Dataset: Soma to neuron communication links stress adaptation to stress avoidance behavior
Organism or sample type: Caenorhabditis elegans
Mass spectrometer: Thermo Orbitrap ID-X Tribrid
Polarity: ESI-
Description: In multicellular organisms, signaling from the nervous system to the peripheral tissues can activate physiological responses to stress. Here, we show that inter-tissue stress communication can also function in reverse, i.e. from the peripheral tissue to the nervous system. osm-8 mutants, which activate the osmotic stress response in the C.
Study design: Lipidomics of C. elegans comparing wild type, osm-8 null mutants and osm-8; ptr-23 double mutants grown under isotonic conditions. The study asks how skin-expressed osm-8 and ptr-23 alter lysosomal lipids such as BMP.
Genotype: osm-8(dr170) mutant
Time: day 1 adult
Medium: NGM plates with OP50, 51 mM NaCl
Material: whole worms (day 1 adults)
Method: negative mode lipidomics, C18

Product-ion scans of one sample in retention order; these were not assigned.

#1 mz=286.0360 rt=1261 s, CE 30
# Peak m/z,Abund
59.0138,999
225.9780,112
201.9794,106
150.1619,85

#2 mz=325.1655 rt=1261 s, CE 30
# Peak m/z,Abund
325.1688,999
225.1519,692
119.9296,689
281.2191,543
56.0324,514
216.1570,505
222.8124,463

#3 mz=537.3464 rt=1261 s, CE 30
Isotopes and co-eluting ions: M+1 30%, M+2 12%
# Peak m/z,Abund
59.0138,999
477.3243,949
57.7775,369
70.6234,368
73.4682,365
96.5789,358
359.4290,340
69.2606,330
109.2971,312

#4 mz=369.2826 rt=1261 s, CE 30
# Peak m/z,Abund
369.2851,999
59.0139,475
99.0090,195
104.0078,136

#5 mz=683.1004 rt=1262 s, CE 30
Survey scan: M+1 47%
# Peak m/z,Abund
429.5650,999
317.8917,849
100.6069,749
286.5355,725
453.3957,691
79.1763,679
81.0125,675
89.5549,670
80.7601,658
118.7061,653

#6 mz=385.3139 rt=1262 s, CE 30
# Peak m/z,Abund
369.2858,999
373.7817,466
385.3163,464
170.0957,457
257.0954,453
59.0140,393
147.8116,374
80.9712,370

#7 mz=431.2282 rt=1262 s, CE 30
# Peak m/z,Abund
59.0138,999
175.7959,373
123.1045,350
372.2827,348
372.1771,340

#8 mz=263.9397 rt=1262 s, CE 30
# Peak m/z,Abund
59.0136,999
174.0699,923
218.0321,686
118.9362,675

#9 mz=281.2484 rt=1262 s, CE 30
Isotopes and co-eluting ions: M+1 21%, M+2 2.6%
# Peak m/z,Abund
281.2487,999
121.0290,5

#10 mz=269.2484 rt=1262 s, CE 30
# Peak m/z,Abund
269.2494,999
269.2130,559
269.1798,145
267.8867,71

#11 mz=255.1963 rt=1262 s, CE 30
# Peak m/z,Abund
255.2328,999
255.2010,38
255.1627,8

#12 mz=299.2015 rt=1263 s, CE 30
# Peak m/z,Abund
59.0138,999
217.0037,691
119.1050,274

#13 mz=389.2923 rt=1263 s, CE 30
# Peak m/z,Abund
59.0138,999

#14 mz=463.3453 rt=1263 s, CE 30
# Peak m/z,Abund
59.0138,999
283.2648,876
403.3090,499
83.0196,278

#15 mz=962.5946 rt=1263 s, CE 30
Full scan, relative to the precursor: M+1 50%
# Peak m/z,Abund
533.0232,999
309.9988,831
447.4070,809
143.6061,798
251.5571,786
145.7285,778

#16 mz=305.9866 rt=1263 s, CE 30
# Peak m/z,Abund
59.0138,999
152.6606,432
145.2269,426
79.8171,421
207.8006,391
58.5348,380
63.5806,375

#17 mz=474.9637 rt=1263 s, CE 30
# Peak m/z,Abund
244.9763,999
59.0139,345
184.9552,246
245.0058,200
314.8515,190

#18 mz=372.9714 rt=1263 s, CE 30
# Peak m/z,Abund
61.9882,999
59.0139,526
62.0460,183
136.1499,182

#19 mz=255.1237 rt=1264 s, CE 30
# Peak m/z,Abund
255.2328,999
255.2008,40

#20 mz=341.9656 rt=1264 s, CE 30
# Peak m/z,Abund
112.9855,999
261.6248,105

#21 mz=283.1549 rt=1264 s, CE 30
# Peak m/z,Abund
283.2642,999
283.3466,7

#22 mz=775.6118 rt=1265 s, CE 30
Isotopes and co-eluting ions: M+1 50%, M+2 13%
# Peak m/z,Abund
715.5938,999
716.6012,260
528.1596,185
430.1495,180
133.9072,172
190.9291,169
341.7302,156

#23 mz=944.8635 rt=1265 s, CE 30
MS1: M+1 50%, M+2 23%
# Peak m/z,Abund
295.2634,999
267.2338,343
908.3935,191
577.1541,168

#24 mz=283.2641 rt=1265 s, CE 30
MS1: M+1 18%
# Peak m/z,Abund
283.2643,999
283.3470,8

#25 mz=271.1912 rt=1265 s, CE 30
# Peak m/z,Abund
271.1933,999
227.1285,860
87.0085,769
117.9139,606
160.9326,594
114.0986,576
127.8528,571

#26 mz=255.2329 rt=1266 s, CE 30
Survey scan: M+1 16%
# Peak m/z,Abund
255.2328,999
255.2004,39
255.1614,7
255.3035,7

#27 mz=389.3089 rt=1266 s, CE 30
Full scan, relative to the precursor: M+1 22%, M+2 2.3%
# Peak m/z,Abund
59.0138,999

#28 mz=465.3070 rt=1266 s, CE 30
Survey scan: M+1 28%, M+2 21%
# Peak m/z,Abund
59.0138,999
405.2859,380
195.0003,100
140.0837,85

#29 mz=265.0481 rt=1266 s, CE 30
# Peak m/z,Abund
121.0296,999
214.8215,237
138.1203,222

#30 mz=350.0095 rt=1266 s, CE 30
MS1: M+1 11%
# Peak m/z,Abund
121.0294,999
59.0138,230
61.9882,65

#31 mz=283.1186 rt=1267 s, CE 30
# Peak m/z,Abund
283.2642,999
282.2524,16
283.3471,8

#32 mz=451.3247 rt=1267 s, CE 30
# Peak m/z,Abund
121.0295,999
271.9990,160
133.1785,141
175.8449,137
78.9448,137
146.1680,134

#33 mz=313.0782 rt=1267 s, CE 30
# Peak m/z,Abund
91.0219,999
59.0139,289
54.0140,226

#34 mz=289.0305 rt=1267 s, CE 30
# Peak m/z,Abund
59.0138,999
60.0172,123
228.9746,107
204.9726,105
61.9884,41

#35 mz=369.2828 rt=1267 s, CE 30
# Peak m/z,Abund
369.2847,999
59.0138,459
99.0089,298
151.1953,170
54.9748,160
73.0221,139

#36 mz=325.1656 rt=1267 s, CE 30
# Peak m/z,Abund
325.1683,999
61.9884,302
297.2746,293

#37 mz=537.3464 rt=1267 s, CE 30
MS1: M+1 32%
# Peak m/z,Abund
59.0139,999
477.3251,968
79.0815,388
64.0689,378
519.5099,322
115.8642,305

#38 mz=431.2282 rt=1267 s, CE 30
# Peak m/z,Abund
59.0139,999
59.2246,840
203.9080,773
58.5505,748
82.9513,684

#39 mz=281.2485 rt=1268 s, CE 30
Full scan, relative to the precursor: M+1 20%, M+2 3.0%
# Peak m/z,Abund
281.2484,999
281.1829,7
281.3300,7
281.1407,6
281.3117,6

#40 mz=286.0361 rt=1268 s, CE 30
# Peak m/z,Abund
59.0137,999
225.9795,176
262.0762,86

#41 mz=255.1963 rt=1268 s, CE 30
# Peak m/z,Abund
173.0447,999

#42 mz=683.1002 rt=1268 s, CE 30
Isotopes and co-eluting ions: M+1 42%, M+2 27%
# Peak m/z,Abund
338.1881,999
402.7125,776
168.0785,652
232.8756,586

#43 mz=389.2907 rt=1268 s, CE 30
# Peak m/z,Abund
59.0138,999

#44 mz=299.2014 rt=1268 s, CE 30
# Peak m/z,Abund
299.1998,999
59.0140,941
217.0038,699
269.8136,244
87.0088,228

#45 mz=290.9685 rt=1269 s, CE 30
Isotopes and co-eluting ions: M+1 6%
# Peak m/z,Abund
61.9883,999
59.0139,116
184.9553,64

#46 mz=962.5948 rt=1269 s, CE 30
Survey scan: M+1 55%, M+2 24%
# Peak m/z,Abund
518.6946,999
329.8634,995
301.4588,948
206.2355,924

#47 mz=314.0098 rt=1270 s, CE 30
# Peak m/z,Abund
68.6905,999
101.5008,990
120.8988,953
93.5139,947

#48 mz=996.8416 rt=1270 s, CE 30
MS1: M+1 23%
# Peak m/z,Abund
972.4272,999
273.3820,960
272.0138,861
217.1108,838
137.2821,832

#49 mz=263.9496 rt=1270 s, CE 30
# Peak m/z,Abund
59.0138,999
98.7082,805
122.4186,802
217.9335,781
116.3762,748
162.8813,733

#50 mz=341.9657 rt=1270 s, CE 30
# Peak m/z,Abund
112.9854,999
68.9957,173
61.9883,133
87.0569,126
123.0995,121
71.0157,109
188.0432,107
62.0705,107

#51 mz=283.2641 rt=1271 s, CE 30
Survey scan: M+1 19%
# Peak m/z,Abund
283.2642,999
283.3470,8
283.1989,7
